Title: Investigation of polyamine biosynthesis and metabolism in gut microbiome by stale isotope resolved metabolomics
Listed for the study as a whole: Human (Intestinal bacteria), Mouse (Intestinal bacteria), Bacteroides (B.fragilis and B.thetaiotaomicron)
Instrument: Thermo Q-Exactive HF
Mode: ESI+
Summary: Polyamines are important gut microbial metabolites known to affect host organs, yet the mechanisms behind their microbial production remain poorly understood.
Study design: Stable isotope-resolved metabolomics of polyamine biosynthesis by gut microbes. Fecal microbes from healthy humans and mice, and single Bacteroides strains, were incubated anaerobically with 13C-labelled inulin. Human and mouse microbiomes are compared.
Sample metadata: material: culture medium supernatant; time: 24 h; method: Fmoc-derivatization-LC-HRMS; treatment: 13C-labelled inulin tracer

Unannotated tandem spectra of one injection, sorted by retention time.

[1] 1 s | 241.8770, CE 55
50.8877	752
53.2122	763
63.7344	779
64.2715	940
140.0429	999

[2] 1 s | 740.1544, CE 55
57.9375	725
73.9164	699
80.0857	796
156.9397	999
425.4631	870

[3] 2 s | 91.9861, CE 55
52.5494	882
53.3187	999
64.4268	815
64.9728	983
70.8247	937

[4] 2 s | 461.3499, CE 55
52.6570	797
53.2415	827
58.3837	766
64.4426	874
68.1182	834
93.1228	825
98.7033	866
132.0082	893
202.4023	999

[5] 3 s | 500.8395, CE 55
63.0808	750
80.9331	936
108.0546	907
164.9808	856
364.1109	950
448.9301	997
468.7179	999

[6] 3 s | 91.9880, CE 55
61.2773	905
69.3744	999
70.5192	845

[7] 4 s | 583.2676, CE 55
55.9990	654
192.9406	761
349.9382	999
396.4435	922
416.7656	801

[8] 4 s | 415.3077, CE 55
104.9775	753
109.8871	819
153.0296	999
157.0349	854
280.7401	830

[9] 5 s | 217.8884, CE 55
55.8639	705
76.0286	814
89.0303	857
205.7907	999

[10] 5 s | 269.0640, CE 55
51.8798	735
58.4050	999
63.9713	782
118.2179	808
126.9846	935
149.9781	862
170.7325	844
215.7236	924

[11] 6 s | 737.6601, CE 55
109.8493	983
361.8816	880
364.4360	959
542.8849	999
563.4485	988

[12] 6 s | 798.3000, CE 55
55.7045	932
59.8550	822
65.2578	793
70.4141	876
70.9860	894
71.5119	797
82.5923	798
103.0170	893
123.6125	840
195.1967	999

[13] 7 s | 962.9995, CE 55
249.9581	845
263.9777	909
317.6552	796
494.5615	802
591.3784	888
598.1853	989
721.0145	999
852.2592	972

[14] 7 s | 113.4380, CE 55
59.4944	815
61.2583	999
81.0143	853
95.5676	811

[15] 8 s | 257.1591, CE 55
82.9237	773
89.0780	728
96.0150	929
105.0725	855
160.0466	879
167.9312	999
192.0432	954

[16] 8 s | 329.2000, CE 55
59.9704	815
66.0425	722
122.8779	999
313.6703	963

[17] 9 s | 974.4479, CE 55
72.8051	814
89.4606	785
128.4869	797
329.7389	788
358.2910	874
598.2331	999

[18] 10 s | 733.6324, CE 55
53.7510	781
65.8966	738
83.1431	912
156.8181	999
347.5840	953
354.5146	888
468.3490	988

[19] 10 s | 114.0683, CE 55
53.5063	884
69.3622	999
69.8238	960
71.7115	958
97.4222	835

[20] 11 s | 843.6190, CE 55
101.9243	819
189.8853	910
336.3574	956
369.6722	999
550.5953	956

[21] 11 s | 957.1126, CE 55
116.8688	786
154.1167	716
157.9067	739
215.9711	779
411.2462	861
520.6589	955
770.0494	999

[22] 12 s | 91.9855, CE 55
54.7271	856
54.9492	999
60.9174	903
74.0600	881
87.5999	821

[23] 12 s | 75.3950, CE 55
55.6243	867
58.0705	921
58.8604	828
62.3007	961
64.9967	999

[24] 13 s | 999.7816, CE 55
87.0649	979
176.0617	878
242.1069	938
256.7422	999
339.1821	912

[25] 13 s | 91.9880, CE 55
50.6296	836
52.3047	829
68.7977	893
70.6211	999
78.6235	752

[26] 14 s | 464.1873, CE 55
69.3550	914
79.8578	839
80.2218	771
100.6189	875
151.0258	999
168.5007	929
180.6333	919

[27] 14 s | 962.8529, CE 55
351.0941	999
380.6637	797
381.0576	674
426.8138	722
435.1310	762
536.6998	713
712.5895	843

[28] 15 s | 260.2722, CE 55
81.3584	732
82.9406	999
83.6569	843
138.8511	894
140.6100	767

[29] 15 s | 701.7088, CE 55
114.1355	725
198.0379	927
247.2813	887
444.2578	999
574.7007	719

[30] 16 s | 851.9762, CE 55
307.8347	919
436.9503	826
485.4032	899
637.9534	999
818.8604	888

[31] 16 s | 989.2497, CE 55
271.8261	843
323.9966	975
730.8346	999
768.4030	990

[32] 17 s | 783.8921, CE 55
56.6015	771
215.7088	905
329.8469	916
477.6465	999
656.4548	902
728.7364	983

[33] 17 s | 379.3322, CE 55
91.9008	758
115.8627	750
115.9659	742
197.2199	816
273.7100	854
319.0453	999

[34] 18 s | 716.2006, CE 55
52.6929	772
58.4446	823
90.2560	894
213.2787	999
231.6537	964
279.2334	967

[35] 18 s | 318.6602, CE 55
61.7559	801
70.9300	711
103.8912	847
210.3811	999

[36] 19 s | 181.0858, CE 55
53.5577	772
61.9934	927
67.5692	931
70.6834	886
86.3738	942
139.3600	973
150.5529	999

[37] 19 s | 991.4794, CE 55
152.1439	787
193.8969	974
597.7548	962
960.9032	999

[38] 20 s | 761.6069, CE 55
59.0346	779
179.7826	952
412.2759	999
579.0772	914

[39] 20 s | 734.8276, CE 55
114.9048	896
221.7816	903
473.9351	970
494.3947	999

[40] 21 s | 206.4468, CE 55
50.4102	799
55.0765	810
58.2456	733
92.7245	886
135.8613	921
152.5543	999

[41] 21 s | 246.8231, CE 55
57.6545	706
61.2070	659
62.6302	706
95.4711	652
108.2384	712
127.3784	764
130.4905	865
142.4294	999

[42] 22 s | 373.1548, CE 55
130.5090	819
164.3173	847
191.4160	999
209.7096	748

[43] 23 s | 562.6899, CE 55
57.3332	651
70.6318	802
108.2955	736
172.7500	734
210.5537	768
243.6683	884
335.5881	999
495.4194	894

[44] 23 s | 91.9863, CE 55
51.7239	903
52.7643	914
52.9657	828
65.2218	999

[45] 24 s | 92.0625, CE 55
50.5337	904
52.1539	813
54.7452	853
59.7480	882
69.5732	999
75.6234	962
80.4814	979
85.3665	961

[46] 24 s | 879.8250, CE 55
64.3397	732
65.6945	791
86.5005	811
121.7913	773
266.7600	838
580.6955	899
651.1917	999

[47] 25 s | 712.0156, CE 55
59.0648	767
73.9604	795
84.9631	999
91.9621	882
115.9103	760
137.9830	863
439.4033	969
474.8228	970

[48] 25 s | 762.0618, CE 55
119.9694	888
140.0270	793
307.3541	835
354.7860	896
363.6828	906
637.1215	999

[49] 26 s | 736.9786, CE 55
52.1602	927
52.7492	762
54.7094	897
55.3046	769
64.1332	835
68.0234	776
84.4352	945
87.8913	908
110.8939	883
125.5783	999

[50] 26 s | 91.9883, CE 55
60.5776	788
62.2289	764
67.3676	999
73.5671	924
82.2196	956

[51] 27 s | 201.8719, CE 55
54.4246	739
60.8738	789
67.8116	766
80.2311	993
100.7791	796
136.6150	999
167.0566	977

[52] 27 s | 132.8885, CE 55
51.8870	729
54.1931	738
56.7525	785
79.5220	883
92.2530	913
99.1326	962
99.1956	907
110.2691	999
119.9786	971

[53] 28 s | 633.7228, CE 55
58.8161	732
60.9413	719
61.6997	835
66.8614	805
68.5840	769
348.3831	870
551.0608	999

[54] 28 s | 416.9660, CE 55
54.5309	919
54.8044	700
60.5401	992
79.5419	848
87.2161	798
92.2710	965
158.4893	861
390.5811	999

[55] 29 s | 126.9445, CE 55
53.7998	803
56.0696	850
58.4695	859
65.3856	714
80.2851	999
106.5067	977
115.0899	912

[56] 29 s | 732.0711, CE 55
83.0059	961
123.1370	780
157.9925	857
333.1086	899
451.3930	999

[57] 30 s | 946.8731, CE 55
130.0682	926
184.8225	894
228.7444	969
307.9804	948
470.9286	998
471.7908	936
538.9236	881
671.2774	937
706.4742	959
715.6078	999

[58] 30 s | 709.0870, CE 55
75.0583	770
147.8103	736
195.1786	748
306.7477	859
374.9567	893
442.1310	999
507.3867	914
618.6955	827
638.3929	890
653.7016	799

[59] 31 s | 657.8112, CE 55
54.1307	649
54.1337	669
61.4452	974
67.6342	710
68.2570	798
69.5707	690
151.7778	779
153.7385	907
468.4644	865
479.2733	999

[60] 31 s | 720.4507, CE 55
86.8186	897
283.0262	876
557.0894	999
